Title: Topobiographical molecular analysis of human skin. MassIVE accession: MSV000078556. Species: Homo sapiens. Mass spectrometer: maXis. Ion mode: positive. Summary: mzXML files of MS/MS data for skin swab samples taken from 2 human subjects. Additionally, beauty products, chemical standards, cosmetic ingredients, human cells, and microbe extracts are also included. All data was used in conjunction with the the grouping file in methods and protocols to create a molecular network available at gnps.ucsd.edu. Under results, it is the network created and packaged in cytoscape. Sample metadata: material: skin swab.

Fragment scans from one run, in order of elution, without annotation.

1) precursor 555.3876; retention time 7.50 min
TOP: 309.2772. HIGH: 310.2812 546.8848 547.3862 549.3601. MID: 133.0845 265.2587 313.2681 473.3145 526.9647 537.4022 538.4166 539.3859 547.8879 548.8876 549.8607 553.2742 553.3836.

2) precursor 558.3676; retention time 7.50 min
TOP: 309.2770 555.3975 558.3729. HIGH: 310.2793 546.8805 555.8985 556.4016. MID: 177.1107 233.1145 271.1501 384.2852 423.3102 479.3871 537.4156 547.3849 547.8842 549.3563 554.2219.

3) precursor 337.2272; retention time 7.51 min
TOP: 103.0540 127.0752 149.0252 163.0103 179.1786 215.1536 222.0999 229.0331 240.1346 255.8974 281.0157 281.1790 281.6960 292.0877 298.1603 324.6965 329.7242 335.2567.

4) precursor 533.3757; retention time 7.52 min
TOP: 309.2776 524.8711 533.3824. HIGH: 310.2810 525.3718 527.3511. MID: 133.0862 135.1153 141.1165 233.1161 265.2524 452.3907 457.3457 525.8787 526.3815 527.8522 528.3502 531.3611.

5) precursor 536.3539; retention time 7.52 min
TOP: 309.2776 524.8709. HIGH: 310.2798 457.3472 525.3733 527.3506 528.3635 533.3792 533.8857 534.3870. MID: 133.0850 243.1510 265.2502 311.2826 457.9848 503.3701 525.8671 526.3712.

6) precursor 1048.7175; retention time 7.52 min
TOP: 309.2770. HIGH: 310.2842. MID: 121.0982 133.0872 144.0937 165.0908 190.0723 190.1600 191.1325 205.0878 221.1527 252.0762 376.2407 383.0974 395.3685 807.2077 1044.7699 1046.6942.

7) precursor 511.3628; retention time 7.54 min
TOP: 309.2765 511.3679. HIGH: 310.2787 502.8555 503.3584 505.3350 505.8389. MID: 98.1094 135.1190 177.1088 211.1307 247.2369 265.2574 276.1477 299.2564 311.2820 503.8613 506.3403.

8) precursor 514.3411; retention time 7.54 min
TOP: 309.2786 514.3470. HIGH: 121.1004 310.2814 481.3579 502.8581 503.3609 505.3372 505.8352 511.3703 511.8730 512.3727. MID: 165.0929 245.1353 482.3589 494.2054 494.4220 503.8616.

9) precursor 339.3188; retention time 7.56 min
TOP: 337.1025. MID: 119.0829 123.1172 124.1296 127.1155 139.1140 153.1355 163.0774 177.1707 178.1661 205.1949 223.2034 303.2455 303.3063 307.2226 317.2026 321.3206 322.3185.

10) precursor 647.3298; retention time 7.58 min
TOP: 337.1039 527.3885. HIGH: 133.0837 137.1291 149.0155 151.0342 195.0545 233.0219 239.0860 309.2785 323.2543 405.3088 504.3294 567.3999 645.4479. MID: 105.0658 199.1129 305.2429.

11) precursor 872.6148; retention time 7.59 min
TOP: 309.2782. HIGH: 310.2820 855.5991. MID: 133.0853 177.1115 219.1350 291.2592 441.3506 595.3019 856.6069 869.5427. LOW: 95.0832 99.0411 299.2048 365.1244 735.3841 857.6158 870.5284.

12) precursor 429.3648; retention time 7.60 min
TOP: 411.3607 412.3642 427.3492. HIGH: 131.0851 145.0963 147.1188 157.1009 185.1408 226.1597 287.2860 302.3183 303.2299 309.2730 313.2653 327.2609 332.2669 393.3513 427.3052.

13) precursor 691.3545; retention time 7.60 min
TOP: 571.4183. HIGH: 142.9372 239.0856 243.1276 287.1451 337.1038 527.3879 572.4170 689.3653. MID: 107.0087 121.1026 143.1002 161.1020 202.1487 573.4271 590.4291 688.5344 689.4800.

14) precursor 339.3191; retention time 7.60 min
TOP: 337.1031. MID: 91.0533 95.0850 97.0998 107.0856 139.1106 149.1344 153.1264 153.1625 167.1451 181.1159 195.1696 196.1782 229.1986 271.1388 303.3029 321.3169 322.3247.

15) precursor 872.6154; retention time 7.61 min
TOP: 309.2769 872.6281. HIGH: 310.2809. MID: 177.1100 365.1384 855.5991 856.6025. LOW: 105.0719 109.1014 133.0813 163.0711 311.2877 353.2187 353.3110 502.3577 513.3495 680.4664 835.4847.

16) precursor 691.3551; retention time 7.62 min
TOP: 337.1045 377.2708 571.4185 572.4185 689.4882. HIGH: 118.0848 265.1647 283.2641 365.1346 372.2175 379.3147 404.9427 413.2933 431.3226 573.4278 611.4655 655.4517 671.5186.

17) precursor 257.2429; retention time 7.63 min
TOP: 257.2469. HIGH: 103.0741. MID: 97.1013 117.0911 125.0951 131.1067 135.1175 139.1122 145.1221 149.1317 159.1364 163.0756 163.1469 167.1398 187.1666 201.1844. LOW: 109.0998 173.1526.

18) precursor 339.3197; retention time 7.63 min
TOP: 337.1044. HIGH: 257.2458. MID: 239.2344. LOW: 109.1010 258.2488 275.2490 303.3006 321.3099.

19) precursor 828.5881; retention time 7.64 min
TOP: 309.2779. HIGH: 173.1518 310.2792 825.9604. MID: 150.1387 231.1620 231.1952 233.1735 315.0319 365.1345 441.3574 453.3396 581.9235 773.5483 811.5744 825.4944 825.5747 826.5433.

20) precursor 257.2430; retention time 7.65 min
TOP: 257.2459. HIGH: 103.0754 187.1686. MID: 95.0851 97.1021 101.0585 109.0991 117.0900 125.0949 131.1067 135.1165 145.1218 159.1357 173.1522 201.1822 215.1996 219.2103 237.2178.

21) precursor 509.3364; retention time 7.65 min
TOP: 509.3429. MID: 95.0846 239.2357 257.2476 283.1711 427.3386 506.3478 507.3576. LOW: 105.0633 123.1171 157.1046 211.1339 222.1561 261.1719 275.2574 349.2816 467.7975 493.4100.

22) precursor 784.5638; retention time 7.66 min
TOP: 309.2775. HIGH: 310.2811 768.5479. MID: 146.0789 147.1164 166.0987 177.1106 221.1413 314.2950 347.1803 355.2131 439.2717 440.3516 550.4509 765.5168 767.5477 769.5294 770.5751.

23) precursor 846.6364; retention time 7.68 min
TOP: 109.1001 173.1520 231.1976 365.1374 589.4810 666.5671. HIGH: 97.0646 123.1194 142.0842 175.1260 184.0653 185.1328 251.1775 291.2390 458.3085 533.3397 611.8701 779.9891.

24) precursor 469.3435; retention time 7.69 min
TOP: 157.0846 449.3826 450.3900. HIGH: 109.1001 133.0855 155.1100 175.0965 177.1089 211.1452 213.1124 239.1505 239.2400 240.1491 256.2697 277.2159 357.2395 467.0193 467.3287.

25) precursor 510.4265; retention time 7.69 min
TOP: 493.4096 494.4111 510.4337. HIGH: 133.0839 177.1114 222.1384 283.1721 284.1772 449.3362 495.4067 507.3261. MID: 131.0890 201.1674 221.1368 299.2901 343.3183 495.3688 508.3608.

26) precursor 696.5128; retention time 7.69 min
TOP: 309.2769. HIGH: 679.4967. MID: 99.0411 265.1630 275.1970 310.2804 401.2288 441.3551 680.4980 681.4915 694.4518. LOW: 109.0648 193.1961 274.0965 291.2592 311.2826 351.2971 693.4436.

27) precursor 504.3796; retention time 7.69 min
TOP: 213.1101 469.3516. HIGH: 231.1217 313.2717 467.3380 470.3570. MID: 95.0866 111.0462 115.0540 121.0650 133.1009 153.0863 157.0872 229.1044 364.2252 468.3381 471.3574 502.4530.

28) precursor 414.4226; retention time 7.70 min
TOP: 396.4178. HIGH: 95.0832 107.0704 109.1029 120.8620 123.1194 160.0866 189.0869 205.0365 231.1683 317.3030 359.2151 394.3118 397.4209 398.4327 411.3651 412.3119 412.3654.

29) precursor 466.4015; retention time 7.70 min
TOP: 449.3830. HIGH: 133.0854 239.1475 450.3855. MID: 177.1111 240.1490 451.3828 466.4082. LOW: 165.0881 195.1231 405.3576.

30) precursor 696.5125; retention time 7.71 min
TOP: 309.2760. HIGH: 193.1201 300.1993 310.2840 679.5015 680.5057. MID: 112.0877 121.1003 133.0859 141.1140 169.0868 195.1157 282.1964 401.2384 651.3829 681.5038 693.4224 694.4341.
